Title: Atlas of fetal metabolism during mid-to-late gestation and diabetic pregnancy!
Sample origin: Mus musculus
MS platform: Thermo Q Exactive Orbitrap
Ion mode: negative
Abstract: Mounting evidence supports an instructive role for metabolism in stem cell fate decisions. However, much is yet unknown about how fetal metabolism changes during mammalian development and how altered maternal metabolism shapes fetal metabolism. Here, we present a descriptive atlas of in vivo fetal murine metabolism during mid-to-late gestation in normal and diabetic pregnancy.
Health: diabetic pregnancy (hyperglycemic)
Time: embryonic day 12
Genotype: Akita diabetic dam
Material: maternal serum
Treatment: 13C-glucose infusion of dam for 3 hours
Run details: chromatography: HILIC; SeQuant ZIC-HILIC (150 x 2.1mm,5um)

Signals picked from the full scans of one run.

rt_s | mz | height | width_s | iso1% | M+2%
733 | 249.1483 | 2.0e4 | 332 | - | -
733 | 417.1528 | 1.9e4 | 23 | - | -
733 | 232.9748 | 1.9e4 | 20 | - | -
733 | 156.0651 | 1.9e4 | 176 | - | -
733 | 511.1183 | 1.8e4 | 16 | - | -
733 | 428.9948 | 1.8e4 | 23 | - | -
733 | 199.0962 | 1.4e4 | 312 | - | -
736 | 291.0538 | 7.7e4 | 37 | - | -
736 | 182.9437 | 2.8e4 | 70 | - | -
736 | 301.0638 | 2.0e4 | 30 | - | -
736 | 307.0276 | 1.9e4 | 33 | - | -
740 | 466.9987 | 2.2e4 | 17 | - | -
740 | 338.8852 | 2.0e4 | 75 | - | -
740 | 260.9088 | 1.9e4 | 168 | - | -
740 | 379.0407 | 1.7e4 | 33 | - | -
740 | 389.0221 | 1.5e4 | 26 | - | -
743 | 298.9121 | 1.0e5 | 20 | 16 | -
743 | 188.9378 | 7.2e4 | 17 | - | -
743 | 140.9765 | 5.8e4 | 20 | - | -
743 | 320.0611 | 5.6e4 | 33 | - | -
743 | 158.9423 | 5.1e4 | 17 | - | -
743 | 380.9039 | 2.1e4 | 126 | - | -
743 | 196.9274 | 1.7e4 | 17 | - | -
743 | 234.9823 | 1.6e4 | 13 | - | -
746 | 182.9870 | 8.8e4 | 40 | - | -
746 | 363.1721 | 2.2e4 | 20 | - | -
746 | 104.9984 | 1.9e4 | 157 | - | -
746 | 272.9911 | 1.5e4 | 24 | - | -
750 | 341.1901 | 1.2e5 | 20 | 14 | -
750 | 387.1114 | 1.7e4 | 27 | - | -
750 | 453.0298 | 1.7e4 | 23 | - | -
750 | 391.0391 | 1.6e4 | 27 | - | -
750 | 319.2085 | 1.5e4 | 24 | - | -
753 | 451.0412 | 4.8e4 | 30 | 21 | -
753 | 377.0356 | 3.3e4 | 30 | - | -
753 | 173.0708 | 2.5e4 | 20 | - | -
753 | 395.0459 | 2.3e4 | 27 | - | -
753 | 126.0544 | 1.7e4 | 310 | - | -
753 | 331.0177 | 1.4e4 | 27 | - | -
756 | 271.0802 | 2.4e5 | 27 | 7 | 4
756 | 391.1783 | 2.0e5 | 23 | 16 | -
756 | 445.1910 | 1.6e5 | 23 | 15 | -
756 | 173.1268 | 1.5e5 | 17 | - | -
756 | 178.0582 | 1.4e5 | 27 | 10 | -
756 | 257.0855 | 1.2e5 | 27 | 8 | -
756 | 717.4184 | 1.0e5 | 17 | 37 | -
756 | 173.0804 | 9.8e4 | 13 | - | -
756 | 467.1727 | 9.0e4 | 23 | 15 | -
756 | 211.0587 | 8.8e4 | 27 | - | -
756 | 373.0642 | 8.3e4 | 27 | 16 | -
756 | 173.1617 | 7.9e4 | 27 | - | -
756 | 355.0537 | 5.6e4 | 27 | - | -
756 | 641.2842 | 5.4e4 | 17 | - | -
756 | 489.1546 | 4.6e4 | 23 | - | -
756 | 558.3011 | 4.6e4 | 20 | 27 | -
756 | 184.9859 | 3.4e4 | 96 | - | -
756 | 184.9512 | 2.8e4 | 182 | - | -
756 | 171.0649 | 2.6e4 | 332 | - | -
756 | 663.2660 | 2.3e4 | 17 | - | -
756 | 581.2624 | 2.1e4 | 14 | - | -
756 | 667.4301 | 2.0e4 | 13 | - | -
756 | 491.1336 | 1.8e4 | 17 | - | -
756 | 435.1676 | 1.8e4 | 17 | - | -
756 | 200.0017 | 1.6e4 | 322 | - | -
756 | 143.0108 | 1.6e4 | 239 | - | -
756 | 433.0302 | 1.5e4 | 20 | - | -
760 | 695.4364 | 2.6e5 | 17 | 35 | -
760 | 543.3069 | 2.4e5 | 17 | 23 | -
760 | 174.1003 | 2.0e5 | 20 | - | -
760 | 384.1905 | 1.4e5 | 27 | 15 | -
760 | 565.2888 | 1.3e5 | 17 | 26 | -
760 | 156.0762 | 1.1e5 | 20 | - | -
760 | 619.3019 | 9.4e4 | 17 | 29 | -
760 | 182.9558 | 8.9e4 | 96 | - | -
760 | 385.1702 | 7.6e4 | 20 | - | -
760 | 583.3253 | 6.6e4 | 17 | - | -
760 | 251.0929 | 5.2e4 | 27 | - | -
760 | 475.1598 | 5.1e4 | 23 | - | -
760 | 362.1463 | 4.4e4 | 34 | - | -
760 | 739.4002 | 4.1e4 | 17 | - | -
760 | 407.1517 | 3.6e4 | 23 | - | -
760 | 485.0236 | 3.5e4 | 27 | - | -
760 | 559.2807 | 3.3e4 | 14 | - | -
760 | 433.1725 | 3.0e4 | 17 | - | -
760 | 580.2830 | 3.0e4 | 20 | - | -
760 | 329.0698 | 2.7e4 | 27 | - | -
760 | 587.2706 | 2.5e4 | 17 | - | -
760 | 529.1642 | 2.4e4 | 17 | - | -
760 | 184.9526 | 2.4e4 | 40 | - | -
760 | 241.0010 | 2.4e4 | 20 | - | -
760 | 547.1746 | 2.2e4 | 17 | - | -
760 | 569.1571 | 2.2e4 | 17 | - | -
760 | 372.0678 | 2.1e4 | 23 | - | -
760 | 273.0598 | 2.1e4 | 27 | - | -
760 | 453.1781 | 1.8e4 | 20 | - | -
760 | 309.0357 | 1.8e4 | 27 | - | -
760 | 629.1233 | 1.8e4 | 17 | - | -
760 | 565.1481 | 1.7e4 | 20 | - | -
760 | 196.0820 | 1.6e4 | 23 | - | -
763 | 293.0620 | 1.8e5 | 30 | 8 | -
763 | 279.0674 | 1.1e5 | 34 | 9 | -
763 | 182.8968 | 1.1e5 | 127 | - | -
763 | 184.8932 | 3.5e4 | 40 | - | -
763 | 295.0413 | 3.0e4 | 34 | - | -
763 | 347.0678 | 2.9e4 | 27 | - | -
763 | 407.0468 | 2.6e4 | 30 | - | -
763 | 239.0748 | 1.4e4 | 17 | - | -
763 | 450.0446 | 1.4e4 | 23 | - | -
766 | 235.0775 | 1.8e5 | 34 | 9 | -
766 | 301.0493 | 8.5e4 | 34 | - | -
766 | 315.0437 | 5.8e4 | 34 | - | -
766 | 173.1115 | 5.1e4 | 20 | - | -
766 | 455.0125 | 3.4e4 | 34 | - | -
766 | 251.0516 | 2.9e4 | 30 | - | -
766 | 476.9936 | 1.9e4 | 30 | - | -
766 | 317.0231 | 1.8e4 | 30 | - | -
766 | 417.0280 | 1.6e4 | 27 | - | -
770 | 173.0442 | 2.5e4 | 17 | - | -
770 | 337.0257 | 1.9e4 | 30 | - | -
770 | 182.9812 | 1.7e4 | 67 | - | -
773 | 182.8992 | 4.3e4 | 20 | - | -
776 | 198.9528 | 2.0e5 | 161 | - | -
776 | 317.8724 | 4.5e4 | 17 | - | -
776 | 164.9823 | 3.6e4 | 76 | - | -
776 | 383.2120 | 3.3e4 | 24 | - | -
776 | 361.2300 | 2.3e4 | 20 | - | -
776 | 302.9268 | 1.8e4 | 120 | - | -
776 | 338.8852 | 1.5e4 | 100 | - | -
780 | 184.9887 | 2.7e4 | 41 | - | -
780 | 199.9523 | 2.4e4 | 168 | - | -
783 | 112.9356 | 3.8e5 | 14 | - | -
783 | 209.1005 | 2.8e5 | 24 | 8 | -
783 | 249.0933 | 5.8e4 | 24 | - | -
783 | 307.0777 | 5.2e4 | 24 | - | -
783 | 285.0957 | 4.9e4 | 20 | - | -
783 | 293.0831 | 4.7e4 | 20 | - | -
783 | 196.9744 | 4.6e4 | 17 | - | -
783 | 315.0647 | 3.5e4 | 24 | - | -
783 | 192.0740 | 2.8e4 | 17 | - | -
783 | 398.2060 | 2.5e4 | 24 | - | -
783 | 397.2275 | 2.4e4 | 14 | - | -
783 | 242.9601 | 2.2e4 | 113 | - | -
783 | 170.0917 | 2.2e4 | 17 | - | -
783 | 375.2457 | 2.0e4 | 14 | - | -
783 | 163.9859 | 2.0e4 | 79 | - | -
783 | 188.1160 | 1.9e4 | 17 | - | -
786 | 260.9281 | 3.4e4 | 111 | - | -
786 | 160.9679 | 2.9e4 | 90 | - | -
786 | 329.0594 | 2.3e4 | 20 | - | -
786 | 225.0744 | 2.3e4 | 24 | - | -
786 | 191.0484 | 1.7e4 | 41 | - | -
790 | 197.9563 | 5.1e4 | 141 | - | -
790 | 257.9236 | 3.5e4 | 110 | - | -
793 | 299.9119 | 2.6e4 | 100 | - | -
793 | 264.9421 | 1.5e4 | 82 | - | -
793 | 221.9346 | 1.5e4 | 118 | - | -
797 | 182.9374 | 9.9e4 | 37 | - | -
797 | 219.9385 | 3.0e4 | 111 | - | -
800 | 94.9914 | 2.0e5 | 71 | - | -
800 | 258.9198 | 1.3e5 | 182 | - | -
800 | 276.9307 | 1.2e5 | 100 | - | -
800 | 320.8944 | 6.5e4 | 118 | - | -
800 | 297.9159 | 3.9e4 | 129 | - | -
800 | 358.8787 | 3.5e4 | 118 | 21 | -
800 | 337.8971 | 1.7e4 | 128 | - | -
800 | 178.9017 | 1.5e4 | 196 | - | -
804 | 298.9122 | 1.4e5 | 129 | - | -
804 | 220.9348 | 1.1e5 | 121 | - | -
804 | 238.9855 | 4.4e4 | 17 | - | -
804 | 275.9340 | 3.8e4 | 101 | - | -
804 | 277.9301 | 2.2e4 | 86 | - | -
804 | 300.9016 | 2.2e4 | 171 | - | -
804 | 360.8672 | 2.0e4 | 69 | - | -
807 | 254.9805 | 1.6e5 | 18 | - | -
807 | 232.9748 | 2.6e4 | 28 | - | -
807 | 236.9202 | 2.5e4 | 186 | - | -
807 | 288.9860 | 2.3e4 | 18 | - | -
807 | 259.9194 | 2.3e4 | 168 | - | -
807 | 400.8591 | 1.6e4 | 104 | - | -
811 | 280.9018 | 3.0e4 | 114 | - | -
811 | 360.8865 | 2.6e4 | 199 | - | -
811 | 214.9381 | 1.8e4 | 157 | - | -
811 | 378.8780 | 1.8e4 | 80 | - | -
814 | 389.0025 | 1.0e5 | 14 | - | -
814 | 136.9605 | 4.3e4 | 196 | - | -
814 | 196.9274 | 3.6e4 | 178 | - | -
818 | 398.8709 | 2.4e4 | 118 | - | -
821 | 94.9914 | 2.3e5 | 21 | - | -
821 | 319.8975 | 2.2e4 | 94 | - | -
825 | 183.0270 | 8.4e4 | 28 | - | -
825 | 182.8940 | 2.8e4 | 43 | - | -
828 | 282.8544 | 9.4e4 | 21 | - | -
828 | 182.8992 | 4.8e4 | 18 | - | -
828 | 358.8488 | 3.7e4 | 21 | - | -
828 | 378.8414 | 3.4e4 | 21 | - | -
828 | 342.8634 | 2.5e4 | 18 | - | -
828 | 402.8125 | 2.0e4 | 21 | - | -
828 | 400.8241 | 1.7e4 | 18 | - | -
828 | 388.8184 | 1.6e4 | 18 | - | -
832 | 260.8725 | 3.2e5 | 21 | - | -
